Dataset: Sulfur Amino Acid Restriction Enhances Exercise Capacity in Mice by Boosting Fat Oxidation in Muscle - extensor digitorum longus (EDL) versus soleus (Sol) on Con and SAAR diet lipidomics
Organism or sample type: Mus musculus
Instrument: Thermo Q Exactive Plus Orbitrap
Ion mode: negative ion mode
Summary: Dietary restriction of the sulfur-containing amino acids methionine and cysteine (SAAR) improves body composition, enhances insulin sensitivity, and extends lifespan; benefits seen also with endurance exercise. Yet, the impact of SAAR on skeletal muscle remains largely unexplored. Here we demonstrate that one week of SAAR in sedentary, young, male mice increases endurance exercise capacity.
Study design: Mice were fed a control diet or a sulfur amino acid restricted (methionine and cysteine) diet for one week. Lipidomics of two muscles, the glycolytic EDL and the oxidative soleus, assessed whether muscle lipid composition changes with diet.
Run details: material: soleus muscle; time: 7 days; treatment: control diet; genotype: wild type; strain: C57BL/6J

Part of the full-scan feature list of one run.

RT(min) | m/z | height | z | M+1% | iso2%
8.72 | 223.170 | 3.6e5 | - | - | -
8.72 | 343.228 | 3.0e5 | - | - | -
8.72 | 358.239 | 1.1e5 | - | - | -
8.72 | 966.484 | 1.1e5 | - | - | -
8.72 | 528.309 | 1.1e5 | - | - | -
8.74 | 365.233 | 4.6e5 | 1 | 21 | -
8.76 | 497.385 | 6.2e5 | 1 | 36 | -
8.76 | 568.363 | 5.6e5 | 1 | 32 | -
8.76 | 353.174 | 3.7e5 | 1 | 30 | -
8.76 | 355.228 | 3.1e5 | 1 | 25 | -
8.76 | 585.218 | 1.8e5 | - | - | -
8.76 | 708.446 | 1.2e5 | - | - | -
8.79 | 467.374 | 7.3e5 | 1 | 28 | -
8.79 | 486.380 | 6.1e5 | 1 | 28 | -
8.79 | 380.223 | 4.3e5 | 1 | 32 | 40
8.79 | 333.221 | 4.1e5 | 1 | 24 | 25
8.79 | 301.217 | 2.2e5 | - | - | -
8.79 | 281.174 | 1.8e5 | - | - | -
8.79 | 401.231 | 1.8e5 | - | - | -
8.79 | 678.400 | 1.1e5 | - | - | -
8.81 | 247.171 | 3.6e5 | - | - | -
8.81 | 950.489 | 3.2e5 | 1 | 49 | 25
8.81 | 220.147 | 3.1e5 | - | - | -
8.81 | 351.216 | 2.8e5 | - | - | -
8.81 | 724.405 | 2.6e5 | 1 | 38 | -
8.81 | 200.174 | 2.3e5 | - | - | -
8.81 | 934.493 | 1.7e5 | 1 | 58 | -
8.81 | 413.210 | 1.6e5 | - | - | -
8.81 | 231.176 | 1.6e5 | - | - | -
8.81 | 301.181 | 1.4e5 | - | - | -
8.81 | 944.551 | 1.4e5 | 1 | 51 | -
8.81 | 916.482 | 1.4e5 | 1 | 57 | -
8.81 | 225.223 | 1.3e5 | - | - | -
8.81 | 530.370 | 1.3e5 | - | - | -
8.81 | 858.478 | 1.2e5 | - | - | -
8.81 | 369.197 | 1.2e5 | - | - | -
8.81 | 275.165 | 1.1e5 | - | - | -
8.83 | 427.307 | 2.4e5 | - | - | -
8.83 | 567.427 | 1.7e5 | - | - | -
8.83 | 803.460 | 1.5e5 | 1 | 74 | -
8.83 | 606.378 | 1.2e5 | - | - | -
8.86 | 237.186 | 3.4e5 | 1 | 18 | -
8.86 | 730.431 | 1.3e5 | - | - | -
8.88 | 436.284 | 9.6e5 | 1 | 24 | -
8.88 | 386.092 | 6.7e5 | 1 | 21 | 31
8.88 | 439.380 | 5.9e5 | 1 | 26 | -
8.88 | 349.242 | 3.2e5 | 1 | 20 | -
8.88 | 918.498 | 2.8e5 | 1 | 55 | -
8.88 | 722.426 | 2.4e5 | 1 | 52 | -
8.90 | 540.243 | 6.8e5 | 1 | 42 | 32
8.90 | 567.262 | 3.4e5 | 1 | 37 | -
8.90 | 435.312 | 2.7e5 | 1 | 37 | -
8.90 | 900.488 | 1.5e5 | 1 | 57 | -
8.93 | 327.291 | 2.1e5 | 1 | 26 | -
8.93 | 738.421 | 1.5e5 | - | - | -
8.95 | 355.205 | 3.1e5 | 1 | 21 | 33
8.95 | 388.156 | 2.3e5 | - | - | -
8.95 | 902.503 | 1.8e5 | - | - | -
8.95 | 762.457 | 1.6e5 | 1 | 45 | -
8.97 | 309.280 | 3.8e5 | 1 | 22 | -
8.97 | 622.374 | 2.2e5 | 1 | 36 | -
8.97 | 512.395 | 2.0e5 | 1 | 32 | -
9.00 | 289.218 | 2.6e5 | - | - | -
9.00 | 754.453 | 1.4e5 | 1 | 31 | -
9.05 | 367.322 | 8.4e5 | 1 | 23 | -
9.05 | 685.396 | 6.8e5 | 1 | 46 | 14
9.05 | 239.060 | 4.4e5 | - | - | -
9.05 | 671.418 | 2.8e5 | 1 | 46 | -
9.05 | 313.182 | 2.7e5 | 1 | 28 | -
9.05 | 295.171 | 2.4e5 | 1 | 26 | -
9.05 | 397.333 | 2.3e5 | - | - | -
9.05 | 721.373 | 2.2e5 | 1 | 39 | 38
9.05 | 224.028 | 1.8e5 | - | - | -
9.05 | 313.079 | 1.8e5 | - | - | -
9.05 | 571.112 | 1.7e5 | 1 | 53 | 70
9.05 | 884.493 | 1.7e5 | 1 | 42 | -
9.05 | 748.392 | 1.6e5 | 1 | 53 | -
9.05 | 225.025 | 1.4e5 | - | - | -
9.05 | 297.048 | 1.1e5 | - | - | -
9.05 | 353.232 | 1.1e5 | - | - | -
9.05 | 343.286 | 1.1e5 | - | - | -
9.05 | 668.378 | 1.0e5 | - | - | -
9.07 | 666.400 | 5.3e5 | 1 | 36 | -
9.07 | 347.154 | 3.4e5 | 1 | 18 | -
9.07 | 485.313 | 2.3e5 | 1 | 27 | -
9.07 | 698.426 | 1.7e5 | 1 | 45 | -
9.07 | 684.409 | 1.5e5 | - | - | -
9.07 | 636.353 | 1.1e5 | - | - | -
9.09 | 239.202 | 6.9e5 | 1 | 18 | -
9.09 | 462.299 | 6.3e5 | 1 | 29 | -
9.09 | 351.291 | 5.2e5 | 1 | 26 | -
9.09 | 327.254 | 5.1e5 | - | - | -
9.09 | 449.363 | 2.0e5 | 1 | 32 | -
9.09 | 580.327 | 1.7e5 | - | - | -
9.12 | 652.384 | 7.5e5 | 1 | 34 | -
9.12 | 321.207 | 3.5e5 | - | - | -
9.12 | 351.116 | 1.4e5 | - | - | -
9.14 | 839.436 | 1.1e5 | - | - | -
9.16 | 225.186 | 9.1e5 | 1 | 15 | -
9.16 | 465.395 | 2.4e5 | 1 | 28 | -
9.16 | 328.258 | 1.5e5 | - | - | -
9.16 | 347.259 | 1.1e5 | - | - | -
9.16 | 555.427 | 1.1e5 | - | - | -
9.19 | 558.334 | 7.7e5 | 1 | 29 | 31
9.19 | 437.364 | 3.9e5 | 1 | 31 | -
9.19 | 568.363 | 3.3e5 | 1 | 35 | -
9.19 | 469.390 | 3.2e5 | 1 | 37 | -
9.19 | 746.384 | 2.9e5 | 1 | 36 | -
9.19 | 455.375 | 2.6e5 | 1 | 26 | -
9.19 | 581.927 | 2.2e5 | - | - | -
9.19 | 585.352 | 2.1e5 | 1 | 40 | -
9.19 | 425.219 | 2.0e5 | - | - | -
9.19 | 785.448 | 1.8e5 | 1 | 55 | 27
9.19 | 845.469 | 1.8e5 | 1 | 44 | -
9.19 | 582.818 | 1.7e5 | - | - | -
9.19 | 249.186 | 1.6e5 | - | - | -
9.19 | 848.445 | 1.6e5 | 1 | 52 | -
9.19 | 640.337 | 1.3e5 | - | - | -
9.19 | 820.608 | 1.2e5 | - | - | -
9.21 | 564.331 | 9.0e5 | 1 | 32 | 7
9.21 | 692.415 | 5.9e5 | 1 | 39 | -
9.21 | 383.353 | 5.5e5 | 1 | 23 | -
9.21 | 596.357 | 3.7e5 | 1 | 32 | -
9.21 | 495.406 | 3.0e5 | - | - | -
9.21 | 453.395 | 2.8e5 | 1 | 34 | -
9.21 | 326.270 | 2.5e5 | - | - | -
9.21 | 525.416 | 1.9e5 | 1 | 34 | -
9.21 | 582.836 | 1.5e5 | - | - | -
9.24 | 341.270 | 4.1e5 | 1 | 25 | -
9.24 | 291.160 | 1.2e5 | - | - | -
9.24 | 516.391 | 1.0e5 | - | - | -
9.26 | 283.228 | 6.7e5 | 1 | 21 | -
9.26 | 483.406 | 2.3e5 | 1 | 38 | -
9.26 | 718.431 | 1.4e5 | - | - | -
9.26 | 463.380 | 1.4e5 | - | - | -
9.28 | 379.322 | 7.0e5 | 1 | 26 | -
9.28 | 413.210 | 5.2e5 | 1 | 26 | 33
9.28 | 731.608 | 3.8e5 | 1 | 38 | 32
9.28 | 413.291 | 3.3e5 | 1 | 27 | -
9.28 | 758.628 | 3.1e5 | - | - | -
9.28 | 461.291 | 3.1e5 | - | - | -
9.28 | 820.550 | 2.1e5 | - | - | -
9.28 | 755.652 | 1.7e5 | 1 | 55 | -
9.28 | 708.410 | 1.4e5 | - | - | -
9.28 | 578.347 | 1.2e5 | - | - | -
9.28 | 247.170 | 1.2e5 | - | - | -
9.31 | 325.275 | 8.2e5 | 1 | 23 | -
9.31 | 379.189 | 5.4e5 | 1 | 27 | -
9.31 | 309.186 | 5.4e5 | 1 | 22 | -
9.31 | 437.291 | 3.9e5 | 1 | 21 | -
9.33 | 358.297 | 3.1e5 | 1 | 22 | -
9.33 | 219.175 | 2.2e5 | - | - | -
9.33 | 437.269 | 1.8e5 | 1 | 33 | -
9.33 | 710.423 | 1.3e5 | - | - | -
9.35 | 417.314 | 3.3e5 | 1 | 26 | -
9.35 | 624.389 | 2.7e5 | 1 | 34 | -
9.35 | 463.341 | 2.5e5 | 1 | 32 | -
9.35 | 562.313 | 2.1e5 | 1 | 30 | -
9.35 | 875.583 | 1.5e5 | 1 | 71 | -
9.35 | 335.259 | 1.4e5 | - | - | -
9.38 | 775.621 | 9.3e5 | 1 | 55 | 14
9.38 | 461.312 | 2.9e5 | 1 | 24 | -
9.38 | 608.394 | 2.3e5 | 1 | 40 | -
9.38 | 427.355 | 1.2e5 | - | - | -
9.40 | 253.217 | 6.4e5 | 1 | 15 | -
9.40 | 367.297 | 1.4e5 | - | - | -
9.40 | 384.112 | 1.2e5 | - | - | -
9.42 | 395.244 | 4.5e5 | 1 | 24 | -
9.42 | 275.202 | 3.8e5 | 1 | 21 | -
9.42 | 263.202 | 2.3e5 | - | - | -
9.42 | 503.315 | 1.6e5 | 1 | 42 | 37
9.42 | 807.451 | 1.5e5 | - | - | -
9.42 | 670.408 | 1.4e5 | - | - | -
9.45 | 369.301 | 2.8e5 | 1 | 24 | -
9.45 | 449.255 | 2.4e5 | - | - | -
9.45 | 616.363 | 2.2e5 | - | - | -
9.45 | 419.316 | 2.0e5 | - | - | -
9.45 | 433.317 | 1.9e5 | - | - | -
9.45 | 405.301 | 1.2e5 | - | - | -
9.47 | 928.555 | 6.5e5 | 1 | 74 | -
9.47 | 606.342 | 4.6e5 | 1 | 30 | -
9.47 | 220.147 | 4.1e5 | - | - | -
9.47 | 313.275 | 2.8e5 | - | - | -
9.47 | 988.576 | 2.2e5 | 1 | 65 | 29
9.47 | 451.344 | 2.0e5 | - | - | -
9.47 | 608.357 | 2.0e5 | - | - | -
9.47 | 590.347 | 2.0e5 | 1 | 53 | -
9.47 | 701.428 | 1.9e5 | 1 | 45 | -
9.47 | 425.328 | 1.8e5 | - | - | -
9.47 | 449.192 | 1.5e5 | - | - | -
9.47 | 251.144 | 1.1e5 | - | - | -
9.49 | 273.186 | 6.6e5 | 1 | 16 | -
9.49 | 239.181 | 5.8e5 | - | - | -
9.49 | 695.312 | 5.4e5 | 1 | 49 | -
9.49 | 397.369 | 4.6e5 | 1 | 25 | -
9.49 | 737.404 | 3.5e5 | 1 | 37 | 31
9.49 | 764.424 | 2.8e5 | 1 | 47 | -
9.49 | 597.453 | 2.4e5 | - | - | -
9.49 | 253.160 | 2.3e5 | - | - | -
9.49 | 535.437 | 2.3e5 | - | - | -
9.49 | 323.259 | 2.0e5 | - | - | -
9.49 | 393.338 | 2.0e5 | - | - | -
9.49 | 592.362 | 1.9e5 | - | - | -
9.49 | 975.547 | 1.7e5 | - | - | -
9.49 | 910.545 | 1.7e5 | - | - | -
9.49 | 239.144 | 1.7e5 | - | - | -
9.49 | 523.436 | 1.6e5 | - | - | -
9.49 | 689.381 | 1.5e5 | - | - | -
9.49 | 567.463 | 1.5e5 | - | - | -
9.49 | 203.144 | 1.4e5 | - | - | -
9.49 | 215.144 | 1.4e5 | - | - | -
9.49 | 464.211 | 1.3e5 | - | - | -
9.49 | 586.398 | 1.3e5 | - | - | -
9.49 | 551.432 | 1.3e5 | - | - | -
9.49 | 497.167 | 1.3e5 | - | - | -
9.49 | 715.443 | 1.2e5 | - | - | -
9.49 | 353.189 | 1.1e5 | - | - | -
9.49 | 353.200 | 1.0e5 | - | - | -
9.52 | 718.417 | 7.6e5 | 1 | 46 | -
9.52 | 935.499 | 6.2e5 | 1 | 60 | -
9.52 | 847.485 | 5.3e5 | 1 | 34 | -
9.52 | 630.377 | 3.3e5 | - | - | -
9.52 | 251.202 | 3.1e5 | - | - | -
9.52 | 477.082 | 3.1e5 | - | - | -
9.52 | 514.375 | 2.4e5 | - | - | -
9.52 | 481.243 | 2.2e5 | - | - | -
9.52 | 383.354 | 2.2e5 | - | - | -
9.52 | 487.356 | 2.2e5 | 1 | 41 | -
9.52 | 479.283 | 2.1e5 | - | - | -
9.52 | 522.051 | 2.0e5 | - | - | -
9.52 | 245.103 | 1.8e5 | - | - | -
9.52 | 698.286 | 1.8e5 | - | - | -
9.52 | 598.433 | 1.6e5 | - | - | -
9.52 | 583.458 | 1.6e5 | - | - | -
9.52 | 257.140 | 1.4e5 | - | - | -
9.54 | 886.508 | 5.0e5 | 1 | 39 | 26
9.54 | 955.628 | 4.7e5 | 1 | 84 | -
9.54 | 285.243 | 4.5e5 | - | - | -
9.54 | 464.036 | 4.5e5 | - | - | -
9.54 | 937.565 | 4.5e5 | - | - | -
9.54 | 988.507 | 3.9e5 | 1 | 72 | -
9.54 | 850.458 | 3.9e5 | 1 | 53 | -
9.54 | 732.445 | 3.8e5 | 1 | 26 | -
9.54 | 473.166 | 3.2e5 | - | - | -
9.54 | 823.440 | 3.1e5 | 1 | 58 | -
9.54 | 705.495 | 2.6e5 | - | - | -
9.54 | 675.390 | 2.6e5 | - | - | -
9.54 | 541.426 | 2.4e5 | - | - | -
9.54 | 471.083 | 2.1e5 | - | - | -
9.54 | 284.177 | 2.0e5 | - | - | -
9.54 | 521.327 | 2.0e5 | - | - | -
9.54 | 553.447 | 1.9e5 | - | - | -
9.54 | 671.414 | 1.7e5 | - | - | -
9.54 | 231.087 | 1.7e5 | - | - | -
9.54 | 411.215 | 1.6e5 | - | - | -
9.54 | 240.205 | 1.6e5 | - | - | -
9.56 | 528.182 | 8.9e5 | 1 | 34 | -
9.56 | 509.421 | 8.2e5 | - | - | -
9.56 | 437.236 | 8.2e5 | 1 | 20 | -
9.56 | 703.395 | 7.5e5 | 1 | 44 | -
9.56 | 611.411 | 5.8e5 | 1 | 53 | -
9.56 | 624.500 | 5.3e5 | 1 | 36 | -
9.56 | 463.208 | 4.7e5 | - | - | -
9.56 | 484.124 | 4.5e5 | - | - | -
9.56 | 439.196 | 4.1e5 | - | - | -
9.56 | 435.177 | 3.7e5 | 1 | 20 | -
9.56 | 637.367 | 3.3e5 | - | - | -
9.56 | 520.054 | 3.2e5 | - | - | -
9.56 | 779.624 | 3.0e5 | 1 | 58 | -
9.56 | 341.197 | 3.0e5 | - | - | -
9.56 | 733.540 | 2.8e5 | - | - | -
9.56 | 349.274 | 2.6e5 | - | - | -
9.56 | 486.121 | 2.4e5 | - | - | -
9.56 | 955.582 | 2.3e5 | - | - | -
9.56 | 475.081 | 2.2e5 | - | - | -
9.56 | 542.406 | 2.0e5 | - | - | -
9.56 | 977.562 | 1.9e5 | - | - | -
9.56 | 399.127 | 1.8e5 | - | - | -
9.56 | 484.088 | 1.6e5 | - | - | -
9.59 | 727.515 | 9.4e5 | 1 | 39 | -
9.59 | 463.283 | 7.6e5 | 1 | 38 | -
9.59 | 393.205 | 6.6e5 | 1 | 25 | -
9.59 | 490.302 | 6.5e5 | 1 | 19 | -
9.59 | 999.813 | 5.4e5 | - | - | -
9.59 | 641.405 | 3.0e5 | - | - | -
9.59 | 377.214 | 2.7e5 | - | - | -
9.59 | 431.329 | 2.7e5 | - | - | -
9.59 | 515.387 | 2.7e5 | - | - | -
9.59 | 236.105 | 2.6e5 | - | - | -
9.59 | 629.479 | 2.5e5 | - | - | -
9.59 | 384.312 | 2.4e5 | - | - | -
9.59 | 439.163 | 2.0e5 | - | - | -
9.59 | 474.082 | 2.0e5 | - | - | -
9.59 | 361.275 | 1.9e5 | - | - | -
9.59 | 787.464 | 1.8e5 | - | - | -
9.59 | 407.189 | 1.6e5 | - | - | -
9.59 | 359.260 | 1.5e5 | - | - | -
9.59 | 617.368 | 1.5e5 | - | - | -
9.59 | 325.166 | 1.4e5 | - | - | -
9.59 | 507.406 | 1.4e5 | - | - | -
9.59 | 642.378 | 1.3e5 | - | - | -
9.61 | 318.216 | 2.8e5 | - | - | -
9.61 | 826.488 | 2.8e5 | 1 | 55 | -
9.61 | 868.498 | 1.8e5 | 1 | 87 | -
9.63 | 539.431 | 5.1e5 | 1 | 35 | -
9.63 | 353.306 | 4.2e5 | 1 | 26 | -
9.63 | 957.595 | 3.0e5 | 1 | 75 | -
9.63 | 681.401 | 2.2e5 | - | - | -
9.63 | 481.390 | 1.6e5 | - | - | -
9.63 | 861.592 | 1.1e5 | - | - | -
9.63 | 340.294 | 1.1e5 | - | - | -
9.66 | 239.202 | 8.4e5 | - | - | -
9.66 | 647.408 | 4.5e5 | - | - | -
9.66 | 596.393 | 3.6e5 | 1 | 47 | -
9.66 | 465.279 | 3.0e5 | - | - | -
9.66 | 738.291 | 2.7e5 | - | - | -
9.66 | 572.416 | 2.6e5 | - | - | -
9.66 | 870.513 | 2.6e5 | - | - | -
9.66 | 717.411 | 2.5e5 | - | - | -
9.66 | 793.634 | 2.4e5 | - | - | -
9.66 | 740.288 | 2.0e5 | - | - | -
9.66 | 339.254 | 1.9e5 | - | - | -
9.66 | 769.453 | 1.6e5 | - | - | -
9.66 | 355.322 | 1.3e5 | - | - | -
9.66 | 373.275 | 1.3e5 | - | - | -
9.66 | 679.982 | 1.3e5 | - | - | -
9.66 | 831.489 | 1.2e5 | - | - | -
9.68 | 741.531 | 6.9e5 | 1 | 51 | -
9.68 | 971.613 | 3.1e5 | 1 | 72 | -
9.68 | 493.298 | 3.1e5 | 1 | 33 | -
9.68 | 510.424 | 2.7e5 | - | - | -
9.68 | 765.640 | 2.1e5 | - | - | -
9.68 | 719.512 | 1.5e5 | - | - | -
9.68 | 495.259 | 1.4e5 | - | - | -
9.68 | 489.097 | 1.3e5 | - | - | -
9.68 | 565.448 | 1.3e5 | - | - | -
9.68 | 447.312 | 1.2e5 | - | - | -
9.68 | 271.119 | 1.2e5 | - | - | -
9.68 | 612.449 | 1.1e5 | - | - | -
9.68 | 579.463 | 1.1e5 | - | - | -
9.70 | 398.195 | 9.3e5 | - | - | -
9.70 | 451.252 | 7.6e5 | 1 | 30 | -
9.70 | 752.307 | 7.1e5 | 1 | 53 | 68
9.70 | 542.197 | 6.8e5 | 1 | 42 | -
9.70 | 985.629 | 5.6e5 | 1 | 81 | -
9.70 | 465.304 | 5.5e5 | 1 | 31 | -
9.70 | 449.192 | 4.0e5 | - | - | -
9.70 | 979.614 | 3.6e5 | 1 | 95 | -
9.70 | 465.395 | 3.2e5 | 1 | 34 | -
9.70 | 469.353 | 2.7e5 | - | - | -
9.70 | 453.213 | 2.7e5 | - | - | -
9.70 | 391.230 | 2.5e5 | - | - | -
9.70 | 544.421 | 1.9e5 | - | - | -
9.70 | 498.140 | 1.6e5 | - | - | -
9.70 | 689.406 | 1.4e5 | - | - | -
9.70 | 665.398 | 1.4e5 | - | - | -
9.70 | 528.390 | 1.3e5 | - | - | -
9.70 | 919.500 | 1.3e5 | - | - | -
9.70 | 655.333 | 1.3e5 | - | - | -
9.70 | 457.317 | 1.3e5 | - | - | -
9.70 | 997.587 | 1.2e5 | - | - | -
9.70 | 609.474 | 1.2e5 | - | - | -
9.73 | 611.468 | 6.7e5 | - | - | -
9.73 | 481.426 | 6.5e5 | 1 | 35 | -
9.73 | 731.426 | 5.5e5 | - | - | -
9.73 | 478.052 | 3.3e5 | - | - | -
9.73 | 852.503 | 3.0e5 | - | - | -
9.73 | 511.437 | 3.0e5 | - | - | -
9.73 | 427.307 | 2.7e5 | - | - | -
9.73 | 491.098 | 2.0e5 | - | - | -
9.73 | 707.382 | 1.6e5 | 1 | 65 | -
9.73 | 425.231 | 1.5e5 | - | - | -
9.73 | 221.889 | 1.4e5 | - | - | -
9.73 | 295.228 | 1.3e5 | - | - | -
9.73 | 834.463 | 1.2e5 | - | - | -
9.73 | 325.238 | 1.1e5 | - | - | -
9.73 | 487.392 | 1.1e5 | - | - | -
9.75 | 477.224 | 5.6e5 | 1 | 36 | -
9.75 | 633.450 | 5.2e5 | 1 | 51 | -
9.75 | 923.378 | 4.3e5 | 1 | 69 | 51
9.75 | 397.332 | 2.5e5 | - | - | -
9.75 | 265.217 | 1.9e5 | - | - | -
9.75 | 363.290 | 1.4e5 | - | - | -
9.75 | 418.275 | 1.4e5 | - | - | -
9.75 | 423.222 | 1.4e5 | - | - | -
9.75 | 586.433 | 1.2e5 | - | - | -
9.75 | 558.449 | 1.1e5 | - | - | -
9.75 | 377.306 | 1.1e5 | - | - | -
9.77 | 541.426 | 8.8e5 | 1 | 38 | -
9.77 | 563.409 | 6.6e5 | 1 | 43 | -
9.77 | 313.079 | 6.4e5 | - | - | -
9.77 | 289.217 | 6.2e5 | 1 | 22 | -
9.77 | 389.291 | 3.9e5 | 1 | 23 | -
9.77 | 223.028 | 3.3e5 | - | - | -
9.77 | 771.469 | 2.5e5 | 1 | 69 | -
9.77 | 379.247 | 2.4e5 | - | - | -
9.77 | 449.327 | 2.2e5 | - | - | -
9.77 | 458.086 | 2.1e5 | - | - | -
9.77 | 950.487 | 1.3e5 | - | - | -
9.77 | 387.290 | 1.3e5 | - | - | -
